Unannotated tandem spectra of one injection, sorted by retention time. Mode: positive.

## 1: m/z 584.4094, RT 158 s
163.1113:19 203.1449:21 204.1479:12 219.1741:999 220.1774:742 371.2291:18 511.3042:20 567.3647:22 567.3986:11

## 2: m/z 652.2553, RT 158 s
86.0968:16 124.9998:18 184.0733:470 185.0771:73 186.0778:53 570.2325:38 579.2283:151 616.1868:17 635.2837:999 637.3124:18 643.3135:78 643.3387:40 650.3931:27

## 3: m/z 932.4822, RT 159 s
279.1591:22 525.1790:10 581.2426:91 637.3065:999 654.3326:528 932.4827:161

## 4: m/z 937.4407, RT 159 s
301.1425:406 583.3868:20 637.3094:30 654.3242:12 659.2881:938 937.4391:999

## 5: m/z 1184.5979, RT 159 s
119.0860:20 263.1286:13 307.1167:20 397.2016:55 411.1806:29 531.2745:999 548.3018:191 637.3088:47 654.3305:25 1184.6022:442

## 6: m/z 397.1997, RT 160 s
91.0523:19 119.0850:509 133.0643:37 135.0760:17 149.0202:38 171.1211:30 187.1059:16 205.0797:33 217.1237:17 263.1262:225 296.2028:40 315.2210:44 347.2951:22 397.1999:999

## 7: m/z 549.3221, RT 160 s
119.0850:241 120.0879:89 133.0647:47 134.0670:16 263.1269:61 264.1308:48 307.1180:25 308.1229:22 397.1992:36 398.2027:106 411.1822:17 412.1820:49 531.2772:28 532.2772:999

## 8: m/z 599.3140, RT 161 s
69.0465:143 119.0832:226 133.0663:95 179.1041:116 219.1745:398 307.1088:108 397.1984:135 411.1695:94 457.1658:106 470.2357:141 531.2497:258 531.2722:792 582.2526:104 599.3137:999

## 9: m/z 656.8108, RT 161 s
525.1792:70 527.1854:75 581.2419:327 582.2445:118 583.2465:352 584.2477:114 616.1781:78 637.3043:999 638.3025:77 639.3096:976 640.3115:431 648.2978:39 654.3268:175 656.8085:353

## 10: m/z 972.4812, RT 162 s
525.1768:22 581.2413:153 582.2455:27 637.3047:999 638.3108:220 654.3323:492 655.3340:64 972.4818:340

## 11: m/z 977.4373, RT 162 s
637.3015:18 638.3102:22 639.3072:12 659.2870:942 659.7850:15 660.2903:135 661.2843:11 977.4371:999

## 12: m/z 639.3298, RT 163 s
337.0262:31 338.0280:31 339.0269:20 394.0904:43 395.0901:34 470.1208:26 471.1210:38 525.1758:23 526.1841:115 527.1841:261 581.2399:23 582.2458:221 583.2496:999 622.3166:52

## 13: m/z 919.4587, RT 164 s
119.0853:43 263.1309:36 283.1169:32 397.2032:42 531.2754:707 548.3105:74 581.2397:222 582.2597:34 637.3030:999 638.3077:386 654.3350:143 659.2632:31 659.3091:70 919.4476:174

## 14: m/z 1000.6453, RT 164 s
151.0953:329 347.3131:355 363.2970:12 364.2967:20 364.3418:999 618.1597:13 618.1783:19 637.2995:83 644.3126:17 659.3034:23 660.3262:19 710.3975:17 969.8809:16 1000.6311:646

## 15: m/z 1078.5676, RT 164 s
119.0853:24 263.1279:12 307.1178:17 397.2001:54 411.1806:28 531.2731:999 548.2993:139 1078.5657:469

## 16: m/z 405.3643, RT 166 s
59.0630:367 205.1949:9 240.9131:10 301.1346:12 301.1464:6 323.2267:25 323.2614:11 364.0697:16 364.1762:45 388.1827:17 388.2792:17 405.3673:999

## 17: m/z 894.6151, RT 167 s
151.0957:279 347.3150:417 364.3425:999 531.2754:252 532.2667:18 537.2552:18 537.2892:59 538.2862:88 548.3013:29 553.2531:18 554.2575:21 616.1749:623 617.1675:18 638.1511:60

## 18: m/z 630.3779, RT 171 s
100.1129:103 119.0834:55 133.0624:13 235.1526:8 237.1600:8 243.0948:7 263.1266:34 307.1096:11 397.2012:38 411.1788:16 479.2569:7 531.2734:415 628.3891:13 630.3737:999

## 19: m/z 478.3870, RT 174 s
59.0639:17 88.1124:668 167.9959:40 281.0475:27 425.3173:13 443.2419:17 443.3195:13 443.3385:13 443.3631:37 460.1942:13 460.2820:13 461.3334:30 461.3925:22 478.3864:999

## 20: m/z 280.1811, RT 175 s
93.0346:13 121.0289:53 122.0329:44 149.0231:999 150.0267:985 205.0852:59 206.0897:170

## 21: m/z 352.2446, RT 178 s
59.0617:41 74.0977:999 88.1143:61 128.9550:26 149.0195:38 201.0430:32 235.2013:26 267.1660:28 279.0900:28 279.1459:75 311.2367:20 335.2789:21 335.3010:31 352.2442:469

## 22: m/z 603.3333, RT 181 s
59.0621:38 73.0763:7 183.0378:14 184.0714:17 228.9999:19 325.1616:7 325.2700:18 435.1700:114 543.2865:9 545.2734:28 562.2390:26 562.2803:7 586.4020:8 603.3312:999

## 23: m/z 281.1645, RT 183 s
93.0349:12 121.0262:42 122.0306:25 122.0388:19 123.0359:28 135.0799:11 149.0224:626 150.0254:867 151.0278:999 197.1097:14 205.0877:64 206.0887:89 207.0925:178 281.1642:291

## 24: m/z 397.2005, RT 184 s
88.1137:31 91.0568:19 118.1230:19 119.0295:21 119.0880:308 133.0665:52 149.0220:22 157.1055:11 254.9288:29 263.1285:171 305.2423:16 365.2932:17 379.3519:52 397.1988:999

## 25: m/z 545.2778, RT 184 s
144.9441:12 165.0314:36 183.0412:132 184.0737:13 229.0022:320 379.1078:115 433.7939:19 435.0744:16 435.1688:999 486.2663:12 545.2794:484

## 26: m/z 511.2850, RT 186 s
142.9382:383 184.0720:56 283.1758:19 293.1937:62 301.1404:22 325.2239:62 429.2567:20 476.2276:101 493.2444:28 493.3479:52 494.2320:90 494.2546:44 494.4093:116 511.2828:999

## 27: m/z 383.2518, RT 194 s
301.1397:74 323.2267:999 324.2275:34 341.2403:34 365.2241:11 383.2545:579

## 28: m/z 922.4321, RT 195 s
521.1392:24 594.1682:62 638.1567:583 656.1685:100 922.4296:999

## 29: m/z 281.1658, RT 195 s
93.0369:14 121.0285:45 122.0325:27 123.0349:28 149.0232:535 150.0263:783 151.0282:999 205.0840:39 206.0881:88 207.0909:154 281.1651:202

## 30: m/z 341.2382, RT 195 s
152.0639:26 228.0936:15 229.0508:36 265.0598:17 296.2949:15 299.2438:11 301.1395:62 323.2251:999 341.2359:123

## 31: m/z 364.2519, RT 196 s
57.0719:15 71.0877:13 253.2526:34 254.2550:39 255.2572:78 273.2650:14 323.2250:999 327.2916:57 328.2855:29 329.2949:672 341.2361:47 346.2979:23 347.3046:456 364.2493:78

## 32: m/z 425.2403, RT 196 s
80.9490:70 323.2260:263 324.2268:999 341.2403:15 342.2324:31 343.1953:72 365.2518:53 367.2728:17 367.2886:22 383.2463:29 384.2489:266 384.2924:30 407.3943:15 425.2411:217

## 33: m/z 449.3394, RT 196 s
59.0629:225 104.9922:76 137.0148:14 307.2542:11 315.2253:56 353.1935:14 367.2819:999 389.2639:232 393.0574:12 405.2599:10 407.2557:23 408.2946:18 432.3413:15 449.3366:578

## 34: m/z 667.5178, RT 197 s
301.1376:7 309.2112:115 323.2250:183 329.2516:7 383.2516:44 415.2809:10 607.3964:10 607.4949:158 625.5033:5 649.5073:6 667.5182:999

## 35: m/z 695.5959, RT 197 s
59.0630:15 329.2324:11 350.1890:10 350.2953:15 350.3119:22 351.3073:999 580.5361:325 635.4890:23 636.1710:18 695.5968:445

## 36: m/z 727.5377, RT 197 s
309.2091:88 323.2255:24 383.2499:48 443.2661:225 544.4018:21 607.4970:42 667.5175:999 668.3989:29 668.5191:19 686.4948:14

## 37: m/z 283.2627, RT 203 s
57.0757:145 83.0842:157 97.1079:151 114.9604:999 149.0186:141 149.0324:141 152.0273:331 153.0340:285 164.9230:148 171.0237:402 227.0770:174 247.2388:573 265.2161:250 265.2617:281

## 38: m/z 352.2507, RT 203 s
59.0607:24 74.0972:999 109.0997:37 121.1088:37 149.0226:41 202.9183:51 214.1605:22 279.0952:77 317.1879:36 317.2238:82 335.2873:28 335.3015:14 352.2495:615

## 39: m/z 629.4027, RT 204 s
199.0243:31 269.1392:11 285.1587:8 301.1465:14 351.0015:17 413.2709:23 453.3562:22 453.3751:22 569.2905:21 569.3579:28 585.1786:17 587.2325:36 588.2333:123 629.4061:999

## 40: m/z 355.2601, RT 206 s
59.0630:15 102.0934:28 103.0697:14 128.9563:16 149.0222:152 205.0850:26 254.1652:29 279.1507:38 295.2084:16 296.1719:16 296.2860:16 337.3076:34 338.3452:34 355.2585:999

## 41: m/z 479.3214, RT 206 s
59.0620:91 88.0800:37 88.1126:999 89.1160:252 149.0191:14 301.1330:10 391.2993:12 461.3864:13 479.3215:341

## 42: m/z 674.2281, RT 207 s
276.0965:11 284.2935:19 391.3058:11 393.2990:23 394.2993:18 396.2981:15 555.1617:44 562.2451:14 614.1802:999 616.1755:506 638.1599:32 657.2871:13 657.5210:36 674.2242:181

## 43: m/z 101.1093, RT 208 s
55.0569:20 56.0583:32 59.0625:543 60.0467:487 60.0834:65 83.0868:24 84.0888:49 84.0979:18 101.1075:999

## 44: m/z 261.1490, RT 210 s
79.0588:33 88.1113:103 98.9755:999 99.9806:110 140.0008:325 158.9929:185 160.0034:278 160.0366:46 226.1842:165 244.1917:172

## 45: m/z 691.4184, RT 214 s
301.1402:312 413.2664:999 691.4178:371

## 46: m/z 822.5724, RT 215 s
253.1955:13 271.2056:16 307.2420:16 325.2542:14 335.2351:31 353.2476:189 371.2570:284 389.2676:312 432.2417:10 611.4914:19 629.5176:76 646.5372:22 804.5590:12 822.5692:999

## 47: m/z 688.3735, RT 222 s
105.0704:59 149.0223:73 279.1581:51 280.1621:41 285.1685:61 391.2849:167 392.2873:130 393.2903:110 431.2276:228 511.2505:76 549.2691:120 551.2870:391 671.3416:625 688.3702:999

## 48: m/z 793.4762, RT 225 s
219.1727:644 304.0959:127 322.0992:120 468.2230:89 484.1996:80 524.2649:145 524.2987:75 616.1691:97 630.3402:67 646.2977:113 733.2991:99 759.4727:187 775.5059:70 793.4852:999

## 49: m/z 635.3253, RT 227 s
163.1095:20 219.1717:39 223.0493:10 271.2032:14 279.1154:9 335.1828:8 361.0931:19 417.1516:9 467.1395:59 500.1588:7 523.2027:125 579.2592:209 618.1825:45 635.3234:999

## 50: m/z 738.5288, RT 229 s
102.1271:26 126.0221:45 337.2479:55 348.3305:95 355.2665:94 462.2688:292 464.2735:30 480.2753:999 498.2870:611 651.3571:38 678.1866:26 720.5119:57 720.5401:38 738.5295:667

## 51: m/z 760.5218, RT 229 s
148.0025:30 177.0906:8 184.0735:23 370.3008:12 395.2545:9 484.2526:34 502.2588:160 520.2695:103 525.2972:8 575.2645:10 631.3347:12 700.2212:8 742.5026:36 760.5141:999

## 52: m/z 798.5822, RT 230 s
113.1331:19 149.0229:143 167.0340:49 184.0709:14 261.1498:32 279.1584:75 391.2844:999 408.3108:40 480.2756:21 780.5234:23 781.5755:16 798.5773:288

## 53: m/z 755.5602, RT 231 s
126.0212:34 219.1729:16 319.2420:19 337.2533:51 355.2636:48 365.1366:23 462.2667:252 464.2830:37 480.2750:999 498.2868:505 660.1375:18 720.5204:33 738.5332:398 755.5593:722

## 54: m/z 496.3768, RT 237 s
104.1048:23 184.0721:126 301.1482:23 302.1462:15 355.3546:16 413.2693:35 414.2687:432 446.3707:36 453.3351:93 461.3537:23 461.3841:15 478.3886:289 479.3900:26 496.3699:999

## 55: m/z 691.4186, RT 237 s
301.1408:315 413.2662:999 691.4175:354

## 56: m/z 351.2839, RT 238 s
73.0786:14 86.0959:15 128.9559:22 186.9955:16 197.1257:11 221.0134:12 224.2016:24 244.9373:37 263.0517:19 268.9093:32 272.9842:13 333.2054:22 333.3322:11 351.2879:999

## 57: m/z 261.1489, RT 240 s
59.0623:149 98.9762:999 99.9831:453 140.0022:652 149.0308:237 158.9969:409 160.0058:410 160.0403:369 201.0244:551 201.0484:368 244.1316:202

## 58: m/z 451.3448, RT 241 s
59.0624:333 60.0655:46 60.0828:70 61.0606:8 102.1310:23 173.0748:99 301.1256:11 301.1420:9 388.9575:26 392.1065:26 392.2840:33 419.3538:20 433.4182:41 451.3437:999

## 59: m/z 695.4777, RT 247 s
219.1724:178 242.1111:15 266.9739:13 408.2703:15 433.1199:15 489.1676:16 579.5371:25 580.5388:999 617.1772:26 622.3953:14 636.1670:19 678.4412:91 678.4869:25 678.5195:17

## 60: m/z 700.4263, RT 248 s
415.2116:38 523.1464:40 596.1506:52 596.1719:66 596.1899:64 602.5147:64 638.1639:62 639.1747:84 640.1644:752 654.1273:40 658.1639:57 659.2921:168 683.4028:44 700.4304:999

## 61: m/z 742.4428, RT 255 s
219.1736:106 220.0985:36 263.0975:10 306.1063:54 351.3477:12 524.2797:66 594.1683:30 602.4168:18 638.1574:252 656.1822:41 660.1414:14 698.2225:14 707.5067:12 742.4472:999

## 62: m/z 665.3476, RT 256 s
119.0862:147 133.0643:122 235.1495:38 237.1623:180 279.1238:69 307.1109:32 411.1715:40 411.1905:59 429.1890:87 441.1894:48 531.2689:29 545.2416:48 607.4634:30 665.3518:999

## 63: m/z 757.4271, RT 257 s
184.0698:18 367.2455:94 367.2826:13 376.2510:12 376.2708:13 413.2763:26 499.3412:11 661.1365:39 661.1677:11 697.1841:42 713.2504:13 739.5193:11 740.5714:14 757.4243:999

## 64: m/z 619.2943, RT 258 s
117.0110:7 361.1671:9 463.1771:6 507.1726:7 533.2156:11 560.1613:6 563.2131:17 563.2351:35 589.2814:138 619.2937:999

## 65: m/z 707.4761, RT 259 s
88.1119:129 89.1166:41 163.1104:61 219.1745:380 254.1152:25 317.1152:157 429.2377:372 429.2957:24 472.2797:39 578.3214:185 616.1695:77 634.3842:172 690.4688:29 707.4728:999

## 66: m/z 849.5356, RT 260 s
163.1083:11 184.0718:40 219.1733:27 514.2146:21 562.2443:13 608.2627:179 664.3202:56 702.3769:16 720.3619:13 720.3842:29 831.5710:121 832.6331:12 846.8303:25 849.5433:999

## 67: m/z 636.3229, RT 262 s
117.0096:11 533.2154:11 563.2292:29 589.2833:101 619.2932:999 636.3205:140

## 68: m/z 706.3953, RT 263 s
88.1128:129 301.1429:30 316.1846:27 413.2643:45 427.2783:46 428.2808:43 616.1552:23 646.1795:102 646.2151:21 660.1451:64 678.1367:21 688.5417:20 689.4836:23 706.4005:999

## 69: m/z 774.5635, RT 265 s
184.0728:118 563.5297:6 714.4696:9 756.5519:455 774.5572:999

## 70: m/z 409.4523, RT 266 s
71.0868:11 113.1316:9 149.0228:289 150.0265:139 167.0327:42 168.0373:24 213.2339:9 241.2626:8 262.1540:10 279.1578:16 280.1623:29 391.2811:8 392.2867:331 409.4521:999

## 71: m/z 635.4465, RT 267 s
59.0632:30 336.2600:18 500.1502:25 573.1909:29 577.4086:18 600.4336:21 600.4673:33 616.1851:35 617.1877:27 617.5395:18 618.1820:122 618.2136:21 618.4721:197 635.4377:999

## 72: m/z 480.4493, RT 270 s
59.0620:73 88.1123:999 89.1154:392 167.9926:183 177.0943:57 313.2462:55 357.0706:87 373.1017:190 420.3346:57 427.3543:54 445.3656:276 462.2624:185 463.3767:460 480.4504:326

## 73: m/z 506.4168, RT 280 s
88.1126:552 116.1445:28 147.0204:45 321.0264:182 335.1774:47 377.0923:601 393.2934:28 433.1548:477 471.3744:37 471.3973:28 488.3716:27 489.2158:679 489.4065:31 506.4197:999

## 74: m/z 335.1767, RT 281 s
149.0221:70 159.0825:33 205.0399:68 213.1658:38 215.1430:64 223.0559:71 223.0943:42 243.1707:139 256.9760:59 271.2072:253 279.1115:165 281.1274:70 283.1366:59 335.1777:999

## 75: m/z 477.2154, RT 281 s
147.1164:19 159.0788:23 193.0396:25 213.1633:38 215.1420:103 223.0504:152 243.1741:42 271.2050:177 279.1131:272 305.0337:156 335.1762:549 361.0962:390 417.1590:999 477.2165:75

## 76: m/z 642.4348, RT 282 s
119.0845:102 239.2355:41 385.2933:145 487.3385:86 505.3513:201 512.1963:67 513.1950:100 568.2681:38 569.2529:98 621.3087:26 624.3206:32 625.3205:999 625.4081:690 642.4337:493

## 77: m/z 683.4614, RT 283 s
280.1169:19 336.1812:35 455.1299:21 509.1907:31 510.1927:87 511.1909:127 566.2469:62 567.2427:49 567.2647:85 621.3046:31 622.3159:186 623.3170:999 643.2933:77 683.4672:184

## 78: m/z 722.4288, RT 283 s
101.1075:19 102.1283:317 335.1758:14 433.1552:14 453.1261:13 509.1829:77 565.2485:50 621.3114:882 722.4252:999

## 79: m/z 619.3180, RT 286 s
334.2221:90 335.2603:540 431.1177:510 560.1820:465 565.2500:701 584.4603:119 601.4644:361 601.4874:999 617.2130:366

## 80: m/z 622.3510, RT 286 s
223.0526:179 224.0561:104 271.2068:112 272.2098:151 279.1158:179 280.1190:147 335.1782:175 336.1823:218 453.1250:170 454.1282:315 509.1867:459 510.1902:999 565.2491:178 566.2528:834

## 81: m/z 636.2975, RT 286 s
284.2727:43 347.2454:48 509.1906:116 510.1890:58 565.2416:41 565.2684:41 601.4631:372 601.4877:210 619.2911:43 619.3035:96 619.3362:64 619.4866:999 621.2944:96 621.3365:150

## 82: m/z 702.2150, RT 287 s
223.0647:74 266.9998:53 281.0520:88 297.0797:55 315.0956:51 341.0131:120 355.0685:283 371.1024:360 429.0881:270 445.1207:294 643.2902:652 644.3008:182 667.1841:103 702.2158:999

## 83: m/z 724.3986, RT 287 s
102.0920:14 102.1282:178 103.0882:26 103.1310:55 104.0696:22 510.1892:36 511.1914:39 566.2534:25 567.2591:52 621.3155:119 622.3122:415 623.3188:999 683.2335:128 683.2629:13

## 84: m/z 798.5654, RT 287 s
177.1360:6 184.0737:163 542.3176:6 544.3589:10 780.5522:567 798.5661:999

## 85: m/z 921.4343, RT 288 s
301.1409:166 643.2939:999 921.4467:670

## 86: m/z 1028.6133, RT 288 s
391.2856:27 509.1863:40 565.2453:82 621.3115:999 638.3391:470 1028.6157:262

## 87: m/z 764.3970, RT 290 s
143.1179:26 143.1544:197 144.1117:41 144.1576:53 306.2784:37 335.1785:21 509.1855:84 565.2480:111 579.5358:66 617.1799:27 621.3082:999 663.3198:172 704.3051:57 746.5150:22

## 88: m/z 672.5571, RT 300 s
253.1941:24 271.2057:19 307.2416:23 325.2549:18 335.2339:39 353.2473:140 371.2583:169 389.2703:200 396.2949:12 414.3013:33 432.3105:134 637.5159:24 655.5237:21 672.5488:999

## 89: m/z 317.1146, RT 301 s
59.0627:14 102.0897:19 128.9538:74 142.0872:33 214.9566:14 216.0755:41 254.9940:74 256.9680:215 258.1489:119 264.2368:15 282.2510:62 300.1383:129 300.2961:32 317.1130:999

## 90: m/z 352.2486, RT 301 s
69.0679:24 74.0981:999 86.0969:13 101.0592:14 128.9547:15 156.1498:11 198.1889:25 279.0924:30 317.3050:24 334.8625:33 335.3431:25 352.2462:496

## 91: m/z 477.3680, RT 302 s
59.0616:416 83.0841:16 137.0575:26 149.0291:16 241.0672:14 335.1627:33 403.3431:18 417.1598:146 417.2002:74 427.3648:47 445.3685:221 445.3882:43 459.3827:121 477.3736:999

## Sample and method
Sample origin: Mus musculus
Study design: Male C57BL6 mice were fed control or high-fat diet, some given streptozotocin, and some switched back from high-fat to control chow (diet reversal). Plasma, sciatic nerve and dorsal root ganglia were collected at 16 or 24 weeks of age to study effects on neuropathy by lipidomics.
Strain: C57BL/6
Treatment: control diet
Time: 16 weeks of age
Material: plasma
Project: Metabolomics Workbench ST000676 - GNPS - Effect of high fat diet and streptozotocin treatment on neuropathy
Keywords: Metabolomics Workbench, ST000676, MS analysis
